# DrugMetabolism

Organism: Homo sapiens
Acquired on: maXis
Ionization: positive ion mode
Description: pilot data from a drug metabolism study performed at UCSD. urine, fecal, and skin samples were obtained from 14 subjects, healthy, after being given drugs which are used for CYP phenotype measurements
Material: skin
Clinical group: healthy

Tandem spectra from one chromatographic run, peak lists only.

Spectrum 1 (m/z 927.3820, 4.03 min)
[167.0805, 9], [195.1142, 7], [247.1471, 14], [281.1506, 7], [305.1852, 7], [321.1832, 7], [365.2100, 13], [367.1396, 8], [371.3276, 9], [447.2110, 9], [507.2299, 7], [567.2605, 12], [627.2816, 13], [687.3016, 27], [747.2198, 7], [747.3182, 20], [748.3239, 17], [807.3380, 42], [808.3489, 16], [809.3597, 9], [867.3661, 132], [868.3649, 55], [869.3593, 18], [923.4548, 7], [924.4601, 9], [924.5339, 8], [925.5116, 8], [927.3814, 1000]

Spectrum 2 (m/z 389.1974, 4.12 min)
[126.0992, 35], [127.0723, 28], [135.1120, 27], [136.9155, 49], [153.1048, 28], [154.9327, 52], [161.0936, 34], [163.0762, 43], [167.0962, 32], [172.9396, 109], [190.9718, 28], [201.1553, 29], [211.0957, 25], [221.1953, 43], [223.0652, 25], [225.1389, 26], [238.1633, 26], [242.0976, 31], [317.1540, 29], [323.1249, 53], [341.1307, 258], [359.1394, 57], [369.2335, 33], [377.1507, 36], [387.2009, 74], [387.2365, 77], [387.2719, 51], [389.1927, 1000]

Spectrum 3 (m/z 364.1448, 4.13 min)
[89.0521, 509], [99.0760, 491], [125.0935, 434], [138.0525, 453], [139.0457, 453], [147.1212, 415], [154.9333, 925], [163.1109, 453], [164.0341, 434], [165.0900, 415], [172.0968, 604], [181.0444, 585], [181.1195, 434], [189.0285, 415], [189.1251, 641], [191.1111, 491], [192.1269, 434], [213.1435, 434], [221.1083, 547], [223.1239, 528], [237.1139, 491], [247.1099, 887], [249.1028, 566], [303.1159, 472], [341.1251, 1000], [343.1259, 491], [346.1959, 641], [359.1433, 661]

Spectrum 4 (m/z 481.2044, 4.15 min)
[93.0720, 83], [163.0771, 333], [164.0808, 101], [165.1245, 112], [181.0847, 101], [184.0671, 91], [187.0743, 85], [203.1396, 83], [207.0955, 139], [208.1062, 93], [221.0738, 88], [241.1117, 91], [245.1873, 91], [311.2024, 85], [319.1743, 93], [361.1547, 107], [373.2324, 85], [379.2893, 165], [421.1817, 165], [425.2986, 88], [460.3141, 99], [461.3069, 109], [478.2334, 99], [478.2855, 96], [479.2121, 112], [479.2976, 355], [479.3368, 115], [481.2055, 1000]

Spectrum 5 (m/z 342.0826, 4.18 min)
[97.0646, 15], [105.0292, 989], [106.0330, 32], [149.0571, 1000], [150.0618, 99], [163.0729, 124], [180.9791, 17], [182.9759, 27], [196.9547, 27], [200.9816, 45], [212.9860, 65], [213.9870, 26], [218.9953, 19], [220.9895, 56], [226.9883, 18], [238.9996, 236], [240.0005, 35], [254.2033, 20], [257.0100, 16], [265.0149, 175], [281.0325, 58], [283.0252, 993], [284.0279, 122], [285.0269, 59], [286.0280, 28], [340.1165, 64], [340.2527, 16], [342.0810, 205]

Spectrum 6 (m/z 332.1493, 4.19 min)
[105.0293, 88], [149.0571, 1000], [150.0599, 103], [178.9981, 12], [197.0112, 17], [267.0543, 14], [285.0656, 16]

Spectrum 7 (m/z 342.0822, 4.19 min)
[105.0292, 729], [106.0333, 81], [149.0573, 1000], [150.0621, 105], [151.1176, 22], [163.0735, 120], [182.9729, 47], [196.9496, 31], [200.9813, 35], [212.9791, 30], [238.9987, 114], [254.2096, 22], [257.0138, 55], [263.0245, 44], [265.0171, 136], [266.0175, 27], [267.0169, 58], [268.0197, 23], [281.0301, 67], [283.0255, 859], [284.0267, 86], [285.0253, 130], [305.2486, 24], [317.0083, 21], [325.2338, 33], [340.1107, 138], [340.2513, 45], [342.0788, 150]

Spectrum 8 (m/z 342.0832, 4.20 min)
[105.0292, 1000], [106.0318, 153], [138.0533, 43], [149.0571, 856], [150.0571, 79], [163.0721, 486], [164.0732, 110], [167.0710, 34], [182.9701, 45], [183.1067, 35], [192.9798, 40], [197.0092, 42], [198.9870, 35], [212.9859, 56], [237.0775, 35], [238.9971, 112], [263.0980, 35], [265.0156, 125], [265.0504, 39], [281.0326, 131], [283.0273, 862], [284.0335, 86], [286.2293, 34], [340.1148, 206], [340.2366, 61], [340.2628, 56], [340.3601, 64], [342.0858, 239]

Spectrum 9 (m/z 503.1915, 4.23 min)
[99.0411, 16], [105.0281, 30], [126.1210, 10], [149.0570, 1000], [150.0603, 66], [151.0592, 14], [190.0389, 10], [193.0840, 195], [194.0896, 15], [293.1014, 80], [294.1008, 12], [337.1295, 128], [348.1145, 13], [501.2848, 25], [501.3228, 32]

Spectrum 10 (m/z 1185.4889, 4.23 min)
[191.0879, 6], [195.1165, 10], [205.1033, 7], [209.1476, 6], [221.1243, 8], [444.2689, 8], [485.2249, 6], [646.2997, 7], [675.3046, 6], [719.2504, 6], [825.3653, 10], [885.3857, 10], [886.4300, 7], [945.4105, 11], [946.4098, 13], [1005.4186, 11], [1006.4247, 9], [1065.4491, 18], [1066.4636, 18], [1111.0483, 6], [1125.4750, 61], [1126.4681, 33], [1127.4926, 14], [1181.4923, 10], [1181.5631, 8], [1183.4526, 7], [1183.5385, 10], [1185.4913, 1000]

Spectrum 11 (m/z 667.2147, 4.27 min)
[89.0556, 15], [124.0762, 16], [131.0693, 13], [133.0815, 16], [166.0897, 13], [210.1138, 31], [233.0760, 45], [240.1087, 13], [335.2197, 32], [337.1050, 1000], [337.2330, 37], [338.1071, 217], [338.1585, 13], [339.1142, 38], [339.2530, 54], [351.2113, 11], [353.0999, 109], [354.0980, 18], [364.2047, 13], [365.1495, 13], [391.2357, 16], [496.7597, 11], [498.2127, 15], [626.3625, 16], [664.3541, 31], [665.2969, 13], [665.3577, 40], [665.4345, 34]

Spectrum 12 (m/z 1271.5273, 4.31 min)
[233.1271, 9], [245.1322, 7], [284.1652, 8], [462.2746, 7], [530.2954, 8], [537.6580, 7], [589.3114, 9], [770.3725, 7], [851.3840, 17], [911.3998, 7], [950.4631, 8], [971.4294, 14], [1017.1292, 9], [1031.4536, 25], [1032.4399, 9], [1091.4772, 33], [1092.4877, 16], [1151.4979, 39], [1152.4814, 22], [1153.4939, 12], [1211.5104, 56], [1212.5194, 54], [1213.0447, 11], [1213.5176, 19], [1216.5310, 9], [1269.4186, 7], [1269.5881, 7], [1271.5247, 1000]

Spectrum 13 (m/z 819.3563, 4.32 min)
[183.1224, 43], [237.0881, 38], [282.2778, 59], [321.1621, 52], [377.2202, 33], [387.2137, 30], [403.1770, 41], [405.2465, 28], [434.1902, 31], [437.2503, 33], [495.2562, 43], [503.2936, 30], [527.2197, 33], [579.2614, 48], [628.3206, 33], [699.3138, 45], [700.3293, 37], [709.4741, 35], [739.4930, 43], [759.3368, 143], [760.3395, 29], [815.4798, 48], [816.4738, 39], [816.5353, 38], [817.4847, 31], [817.5146, 48], [817.7511, 33], [819.3539, 1000]

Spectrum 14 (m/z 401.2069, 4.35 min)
[115.9364, 54], [163.0702, 110], [177.1276, 56], [197.0638, 74], [218.1344, 46], [223.1570, 46], [227.0583, 58], [227.1279, 46], [227.1770, 65], [227.2103, 71], [232.1329, 58], [259.1555, 46], [277.1828, 61], [282.2808, 400], [284.2776, 46], [313.1260, 50], [325.1453, 54], [345.1417, 95], [347.1488, 48], [366.6594, 80], [371.6802, 48], [382.3057, 52], [383.1583, 46], [385.2608, 91], [399.2351, 56], [399.2758, 58], [399.3148, 71], [401.2031, 1000]

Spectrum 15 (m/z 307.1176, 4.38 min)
[110.1009, 79], [113.0912, 85], [119.0811, 76], [125.0915, 79], [131.0872, 74], [135.0923, 85], [141.0891, 71], [149.0359, 71], [153.0885, 128], [157.0734, 57], [165.0859, 227], [179.0904, 87], [193.0863, 112], [193.1273, 164], [207.1382, 126], [208.1240, 134], [218.1056, 57], [231.1806, 60], [236.0850, 63], [261.2275, 74], [263.1972, 71], [283.0211, 60], [289.0564, 74], [289.1802, 60], [291.1936, 1000], [300.2142, 63], [300.9257, 74], [305.1604, 109]

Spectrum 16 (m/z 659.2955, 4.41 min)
[127.1567, 16], [133.0840, 31], [134.0900, 19], [135.0740, 16], [161.1268, 22], [221.1441, 16], [225.1135, 21], [231.1844, 16], [239.1842, 17], [289.1176, 22], [337.1042, 158], [338.1070, 45], [339.1779, 17], [340.1481, 17], [345.1806, 1000], [346.1815, 201], [347.1200, 17], [347.1855, 53], [357.1493, 51], [358.1516, 17], [365.1396, 18], [375.2188, 16], [385.2166, 24], [469.2611, 34], [638.7870, 20], [656.4320, 26], [657.3731, 55], [657.4381, 16]

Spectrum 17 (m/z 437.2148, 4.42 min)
[95.0859, 53], [125.0904, 47], [148.1190, 42], [163.1087, 68], [165.0856, 90], [180.9877, 39], [207.0958, 39], [221.1557, 41], [223.1026, 60], [239.1279, 42], [241.1593, 41], [264.0790, 39], [289.2222, 46], [295.1494, 41], [299.6920, 44], [320.1700, 47], [323.1471, 47], [337.1857, 47], [377.3033, 41], [381.1463, 39], [381.3089, 46], [403.6797, 47], [406.1637, 71], [417.3139, 42], [423.2717, 47], [434.2411, 69], [435.2742, 233], [437.2155, 1000]

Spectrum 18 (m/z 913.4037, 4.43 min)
[197.1328, 44], [302.8493, 59], [313.1805, 42], [343.1575, 44], [355.2005, 38], [415.2022, 125], [465.2495, 39], [484.1722, 56], [487.2024, 47], [499.3347, 44], [558.3936, 40], [575.3348, 39], [733.3456, 65], [757.4446, 39], [763.3322, 55], [853.3765, 76], [854.3548, 49], [881.3683, 45], [893.5205, 39], [909.5025, 73], [909.5930, 65], [910.5367, 67], [910.5907, 50], [911.0199, 42], [911.3846, 70], [911.4867, 77], [911.5978, 51], [913.4075, 1000]

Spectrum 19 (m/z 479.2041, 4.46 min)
[89.0538, 51], [123.0785, 29], [125.0960, 82], [133.0782, 29], [155.1041, 36], [189.1446, 46], [209.1307, 47], [266.2136, 33], [275.2099, 33], [278.1923, 30], [286.1848, 31], [288.1531, 30], [289.1902, 29], [291.2011, 42], [309.1722, 36], [318.7416, 30], [333.2092, 44], [335.1897, 34], [407.0543, 31], [423.3598, 36], [434.2864, 32], [459.3344, 38], [463.3420, 34], [468.1190, 31], [473.8893, 31], [476.3361, 57], [477.2785, 172], [479.2050, 1000]

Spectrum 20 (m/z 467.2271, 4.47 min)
[89.0549, 133], [117.0921, 69], [125.0931, 86], [127.1003, 79], [134.0851, 67], [138.0486, 79], [171.0971, 69], [177.0503, 128], [178.1200, 71], [203.7822, 76], [204.7643, 76], [218.1755, 106], [225.1179, 71], [265.1976, 74], [277.2401, 74], [279.2343, 126], [283.0851, 106], [304.2600, 126], [337.1937, 76], [341.2443, 69], [351.1707, 74], [393.1548, 69], [407.2079, 89], [431.3161, 74], [451.3329, 172], [465.2694, 165], [465.3219, 170], [467.2256, 1000]

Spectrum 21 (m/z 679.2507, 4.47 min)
[133.0805, 11], [184.0697, 10], [335.2212, 34], [337.0548, 21], [337.1050, 1000], [337.1971, 17], [338.1077, 207], [339.1114, 40], [365.1362, 598], [366.1400, 129], [367.1423, 14], [676.4001, 71], [676.9010, 62], [677.4119, 35]

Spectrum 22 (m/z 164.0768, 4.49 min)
[81.0265, 12], [105.0291, 1000], [106.0341, 137], [107.0332, 12], [146.1222, 11], [164.0755, 355]

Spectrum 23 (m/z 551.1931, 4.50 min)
[93.0628, 19], [105.0292, 90], [111.0692, 26], [133.0829, 28], [149.0567, 1000], [150.0608, 82], [163.0710, 44], [177.1181, 32], [193.0854, 396], [194.0731, 22], [194.0857, 25], [195.0836, 19], [199.1202, 16], [207.1368, 26], [227.1366, 26], [235.0891, 17], [237.1138, 16], [249.1781, 22], [251.0698, 29], [323.1407, 21], [333.0958, 21], [341.1019, 66], [385.1271, 21], [493.6833, 16], [506.3964, 19], [531.3526, 33], [548.3710, 86], [549.3528, 109]

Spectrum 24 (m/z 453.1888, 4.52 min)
[123.0748, 11], [123.1209, 13], [127.0724, 11], [130.0131, 11], [155.0665, 17], [160.9776, 13], [163.1281, 24], [195.0535, 11], [233.2380, 17], [255.1562, 19], [273.1664, 17], [295.1596, 15], [318.1996, 19], [331.1463, 22], [335.2210, 23], [347.1887, 27], [381.7041, 13], [389.1955, 17], [435.3069, 12], [437.3090, 13], [450.2639, 11], [450.7570, 14], [451.0210, 17], [451.1646, 20], [451.2483, 22], [451.3047, 32], [451.5096, 13], [453.1896, 1000]

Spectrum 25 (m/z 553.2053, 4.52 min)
[89.0560, 40], [102.0639, 22], [117.0885, 7], [133.0842, 19], [144.0725, 29], [149.0570, 68], [149.0907, 11], [150.0598, 18], [166.0892, 26], [177.1117, 21], [193.0858, 13], [227.2038, 9], [233.0816, 9], [247.2045, 8], [293.2115, 21], [333.0947, 37], [334.1024, 15], [337.2275, 8], [431.1761, 12], [451.2221, 9], [493.2349, 9], [550.0701, 9], [550.3271, 26], [550.3707, 22], [551.3207, 155], [551.5692, 61], [551.6527, 44], [553.2051, 1000]

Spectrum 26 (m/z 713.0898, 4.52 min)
[89.0534, 43], [133.0836, 93], [166.0881, 75], [177.1125, 75], [188.1011, 27], [209.1133, 30], [210.1138, 36], [221.1375, 31], [227.1270, 28], [254.1381, 26], [289.1906, 33], [289.2551, 24], [311.2003, 29], [337.1076, 25], [355.2249, 26], [399.1761, 42], [400.1682, 28], [407.2106, 25], [705.7774, 40], [709.3903, 31], [709.4323, 47], [710.1116, 35], [710.2734, 27], [710.4435, 52], [710.7393, 78], [711.0942, 180], [711.4325, 307], [713.0860, 1000]

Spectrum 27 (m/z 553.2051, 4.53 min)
[89.0557, 29], [121.0604, 7], [124.0774, 10], [133.0824, 27], [144.0750, 10], [149.0575, 19], [163.0760, 11], [166.0858, 8], [177.1060, 10], [193.0860, 18], [227.1246, 17], [233.0770, 9], [291.2309, 9], [293.2141, 10], [333.0930, 52], [334.1006, 9], [388.3058, 21], [407.2077, 8], [431.1712, 27], [549.9910, 8], [550.0710, 10], [550.3246, 15], [550.6438, 7], [550.9866, 9], [551.3224, 154], [551.5709, 19], [551.6583, 108], [553.2047, 1000]

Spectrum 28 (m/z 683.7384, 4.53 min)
[89.0549, 57], [133.0829, 118], [144.0748, 52], [166.0878, 43], [177.1104, 53], [188.1022, 28], [210.1168, 25], [221.1348, 32], [235.7948, 24], [243.1443, 30], [247.2044, 45], [254.1468, 24], [276.1553, 29], [291.2290, 50], [337.1026, 61], [338.1085, 91], [339.1128, 26], [365.1367, 121], [366.1361, 105], [367.1440, 43], [451.2269, 35], [676.4005, 38], [680.4597, 121], [681.3865, 72], [681.4690, 55], [681.7424, 161], [682.0779, 186], [683.7336, 1000]

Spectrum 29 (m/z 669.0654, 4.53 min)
[85.0955, 20], [87.0400, 22], [89.0544, 44], [124.0777, 28], [133.0828, 118], [144.0741, 46], [146.0948, 22], [165.0884, 17], [166.0865, 37], [177.1082, 57], [188.1001, 42], [199.1215, 25], [210.1165, 46], [221.1374, 23], [232.1274, 22], [247.2048, 30], [289.1847, 25], [301.8443, 16], [333.2144, 20], [399.2495, 17], [451.2278, 25], [495.2547, 21], [661.4010, 19], [666.4141, 17], [666.7133, 79], [667.0638, 170], [667.4043, 181], [669.0598, 1000]

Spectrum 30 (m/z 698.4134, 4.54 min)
[89.0552, 34], [133.0837, 85], [144.0748, 30], [147.0776, 25], [163.0729, 49], [166.0894, 59], [177.1076, 61], [188.1037, 28], [221.1279, 27], [265.1656, 38], [291.2343, 33], [311.2047, 26], [311.7115, 33], [333.7159, 27], [355.2377, 27], [451.2263, 64], [677.3055, 37], [677.4471, 24], [678.3147, 40], [690.7460, 29], [691.0850, 52], [695.3212, 37], [695.4258, 43], [696.0830, 56], [696.3220, 31], [696.4166, 214], [696.7559, 251], [698.4104, 1000]

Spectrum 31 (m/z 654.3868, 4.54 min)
[85.0956, 48], [89.0550, 52], [127.1439, 21], [133.0827, 160], [144.0748, 25], [155.0982, 29], [166.0876, 55], [177.1085, 88], [188.1007, 46], [210.1156, 50], [221.1368, 49], [232.1286, 30], [247.2033, 29], [254.1414, 39], [289.1899, 34], [291.2326, 25], [311.2048, 30], [335.1646, 23], [337.1055, 52], [353.1783, 44], [365.1382, 23], [407.2036, 35], [495.2564, 29], [651.3938, 23], [652.0440, 97], [652.3887, 252], [652.7269, 151], [654.3837, 1000]

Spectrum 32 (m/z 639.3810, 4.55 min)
[80.0477, 45], [89.0544, 137], [124.0779, 46], [133.0816, 230], [144.0736, 68], [146.0901, 44], [163.0744, 180], [166.0882, 93], [177.1082, 98], [188.1002, 124], [210.1165, 56], [221.1360, 57], [232.1273, 66], [243.1505, 41], [247.2054, 61], [254.1434, 41], [276.1542, 49], [289.1920, 53], [291.2320, 58], [311.2014, 34], [365.1361, 83], [451.2276, 51], [495.2522, 45], [636.4388, 94], [637.3694, 224], [637.4369, 38], [637.7155, 198], [639.3734, 1000]

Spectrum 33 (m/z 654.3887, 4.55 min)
[89.0547, 133], [102.0639, 39], [121.0615, 37], [124.0766, 52], [133.0818, 192], [144.0706, 44], [146.0913, 37], [155.0961, 48], [166.0884, 83], [168.1043, 39], [177.1089, 118], [188.1022, 36], [221.1363, 52], [247.2036, 36], [254.1421, 53], [265.1588, 38], [291.2265, 75], [296.2914, 42], [311.2007, 68], [365.1370, 73], [407.2041, 45], [451.2364, 39], [646.7297, 40], [651.4048, 37], [652.0497, 92], [652.3878, 255], [652.7293, 159], [654.3821, 1000]

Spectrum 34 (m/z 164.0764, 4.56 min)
[91.0491, 13], [105.0291, 1000], [106.0324, 88], [164.0763, 322]

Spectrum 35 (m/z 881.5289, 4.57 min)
[87.0392, 12], [89.0547, 32], [131.0675, 11], [133.0827, 49], [166.0882, 19], [177.1115, 31], [199.1232, 11], [221.1386, 24], [247.2060, 22], [265.1654, 15], [291.2323, 31], [292.2338, 10], [333.2080, 8], [335.2594, 13], [407.2050, 7], [451.2237, 9], [495.2584, 8], [838.9790, 8], [848.5247, 13], [849.0239, 15], [849.5259, 9], [870.5307, 8], [871.0372, 7], [871.5400, 9], [878.5092, 24], [879.0463, 162], [879.5474, 193], [881.5245, 1000]

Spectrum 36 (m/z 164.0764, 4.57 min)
[105.0293, 1000], [106.0323, 112], [164.0766, 396]

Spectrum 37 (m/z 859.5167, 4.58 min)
[87.0373, 11], [89.0546, 34], [124.0760, 9], [131.0671, 11], [133.0826, 74], [166.0899, 26], [175.0920, 12], [177.1090, 49], [188.1023, 16], [199.1247, 11], [210.1129, 18], [221.1384, 28], [243.1507, 13], [247.2063, 23], [265.1610, 10], [291.2307, 41], [407.2047, 10], [495.2568, 9], [816.4604, 12], [816.9642, 9], [826.5076, 18], [827.0076, 24], [827.5125, 14], [855.5767, 9], [856.5014, 32], [857.0302, 170], [857.5354, 203], [859.5121, 1000]

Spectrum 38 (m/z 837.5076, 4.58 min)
[87.0397, 12], [89.0552, 37], [102.0636, 9], [131.0660, 9], [133.0829, 63], [144.0733, 10], [155.0972, 10], [165.0886, 10], [166.0890, 19], [175.0960, 10], [177.1103, 55], [188.1005, 11], [199.1237, 15], [221.1373, 21], [232.1294, 9], [243.1521, 10], [247.2063, 27], [265.1662, 22], [273.2202, 9], [291.2302, 31], [451.2300, 12], [804.4911, 15], [805.0015, 11], [827.5087, 9], [834.4897, 33], [835.0217, 158], [835.5215, 140], [837.4996, 1000]

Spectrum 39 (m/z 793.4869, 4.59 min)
[87.0388, 118], [89.0546, 321], [117.0876, 58], [131.0666, 134], [133.0826, 659], [134.0850, 64], [155.0968, 127], [165.0897, 58], [166.0875, 56], [175.0946, 132], [177.1105, 486], [188.1012, 61], [199.1240, 190], [209.1161, 64], [221.1376, 338], [243.1508, 177], [247.2047, 140], [265.1643, 220], [287.1784, 110], [291.2318, 236], [309.1895, 83], [335.2585, 89], [441.2682, 58], [760.9704, 72], [782.4851, 60], [790.4645, 236], [790.9927, 960], [791.4964, 1000]

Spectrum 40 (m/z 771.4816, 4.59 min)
[87.0388, 185], [89.0548, 392], [117.0868, 75], [121.0613, 98], [124.0770, 123], [127.1430, 80], [131.0672, 134], [133.0827, 1000], [146.0915, 100], [155.0974, 169], [165.0882, 112], [175.0964, 117], [177.1105, 674], [199.1247, 211], [221.1369, 395], [243.1505, 242], [247.2028, 296], [265.1657, 257], [287.1758, 98], [291.2320, 505], [292.2335, 104], [309.1898, 117], [335.2593, 93], [353.2159, 73], [451.2278, 85], [768.4501, 336], [768.9769, 724], [769.4811, 631]

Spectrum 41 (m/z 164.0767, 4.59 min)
[105.0292, 1000], [106.0332, 109], [164.0766, 380]

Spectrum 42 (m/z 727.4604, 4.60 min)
[85.0958, 92], [87.0397, 166], [89.0543, 475], [117.0867, 94], [124.0779, 127], [127.1448, 119], [131.0676, 151], [133.0828, 1000], [146.0911, 95], [155.0967, 213], [165.0886, 127], [175.0936, 145], [177.1107, 837], [199.1246, 350], [221.1377, 632], [243.1512, 345], [247.2049, 221], [265.1645, 377], [287.1783, 130], [291.2319, 443], [292.2354, 89], [309.1913, 130], [335.2586, 133], [664.3962, 104], [724.4265, 295], [724.9539, 675], [725.4570, 547], [725.9542, 231]

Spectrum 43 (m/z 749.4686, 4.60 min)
[85.0957, 125], [87.0385, 169], [89.0548, 502], [124.0770, 101], [127.1440, 101], [131.0673, 141], [133.0829, 976], [144.0742, 108], [155.0961, 211], [165.0879, 144], [166.0896, 104], [168.1049, 103], [175.0948, 173], [177.1103, 629], [188.1003, 95], [199.1246, 227], [221.1380, 464], [243.1521, 305], [247.2042, 263], [265.1650, 226], [287.1779, 111], [291.2320, 439], [292.2360, 102], [335.2580, 151], [353.2148, 87], [746.4357, 400], [746.9615, 1000], [747.4691, 811]

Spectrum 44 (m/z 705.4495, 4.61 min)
[89.0548, 16], [133.0827, 36], [163.0726, 13], [177.1105, 28], [199.1235, 11], [221.1381, 21], [243.1516, 13], [291.2313, 16], [365.1364, 1000], [366.1396, 198], [367.1427, 17], [702.4125, 12], [702.9393, 19], [703.4412, 13]

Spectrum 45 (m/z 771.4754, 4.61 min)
[87.0385, 172], [89.0548, 264], [117.0874, 103], [121.0630, 79], [124.0776, 92], [131.0675, 83], [133.0827, 713], [144.0738, 102], [146.0903, 145], [155.0975, 148], [166.0895, 138], [168.1057, 89], [177.1098, 733], [199.1227, 216], [209.1160, 97], [221.1383, 405], [243.1496, 209], [247.2057, 220], [265.1646, 225], [291.2316, 396], [292.2365, 82], [335.2567, 125], [738.4597, 81], [738.9551, 119], [760.4752, 107], [768.4538, 490], [768.9785, 1000], [769.4848, 731]

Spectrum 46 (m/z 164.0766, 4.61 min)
[91.0493, 25], [105.0289, 1000], [106.0318, 111], [164.0758, 361]

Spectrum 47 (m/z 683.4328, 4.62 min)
[87.0388, 159], [89.0551, 517], [121.0606, 103], [124.0772, 208], [127.1446, 116], [131.0663, 151], [133.0827, 1000], [146.0916, 117], [155.0966, 348], [165.0887, 188], [175.0945, 138], [177.1106, 897], [199.1242, 443], [209.1154, 118], [221.1372, 633], [243.1509, 430], [247.2058, 200], [265.1635, 314], [287.1765, 83], [291.2315, 465], [309.1908, 98], [335.2576, 137], [672.4156, 102], [672.9194, 91], [680.4011, 296], [680.9294, 873], [681.4303, 620], [681.9319, 247]

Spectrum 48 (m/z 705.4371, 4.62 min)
[87.0390, 23], [89.0548, 85], [121.0607, 19], [124.0767, 23], [131.0666, 21], [133.0829, 166], [155.0958, 36], [165.0893, 27], [166.0891, 20], [168.1041, 19], [175.0947, 33], [177.1104, 127], [188.1003, 19], [199.1240, 42], [209.1163, 20], [221.1377, 73], [243.1503, 45], [247.2056, 40], [265.1624, 35], [291.2325, 85], [292.2352, 18], [309.1909, 19], [365.1359, 1000], [366.1394, 194], [694.4294, 32], [702.4122, 69], [702.9388, 195], [703.4427, 148]

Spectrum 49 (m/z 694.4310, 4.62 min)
[85.0957, 157], [89.0541, 581], [131.0681, 152], [133.0828, 1000], [144.0749, 296], [165.0901, 142], [166.0886, 372], [177.1111, 455], [188.1022, 364], [210.1162, 313], [221.1373, 183], [232.1293, 286], [247.2055, 222], [254.1416, 383], [276.1541, 203], [291.2325, 440], [311.2045, 335], [311.7028, 152], [333.2142, 248], [333.7200, 174], [355.2309, 149], [363.1774, 173], [407.2030, 261], [451.2307, 326], [495.2580, 191], [691.3985, 167], [691.9011, 182], [694.4377, 582]

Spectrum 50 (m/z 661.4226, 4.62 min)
[85.0963, 158], [87.0384, 163], [89.0546, 595], [117.0867, 94], [121.0614, 199], [124.0775, 124], [131.0680, 120], [133.0826, 1000], [146.0914, 100], [155.0968, 336], [165.0882, 228], [166.0899, 123], [175.0941, 107], [177.1104, 794], [199.1240, 311], [221.1380, 614], [243.1498, 318], [247.2060, 306], [265.1638, 173], [291.2329, 399], [292.2376, 98], [365.1364, 230], [650.4027, 102], [650.9057, 89], [658.3881, 318], [658.9134, 523], [659.4178, 498], [659.9202, 144]

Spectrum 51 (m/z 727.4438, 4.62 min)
[87.0392, 17], [89.0546, 48], [124.0770, 11], [131.0667, 11], [133.0825, 85], [144.0759, 10], [155.0968, 15], [165.0890, 13], [166.0881, 18], [175.0945, 11], [177.1098, 74], [188.1019, 13], [199.1244, 24], [219.1208, 9], [221.1375, 42], [243.1503, 28], [247.2056, 33], [265.1649, 21], [273.2241, 9], [287.1779, 14], [291.2294, 41], [694.9272, 14], [716.4463, 11], [716.9443, 11], [724.4222, 44], [724.9525, 126], [725.4597, 106], [727.4351, 1000]
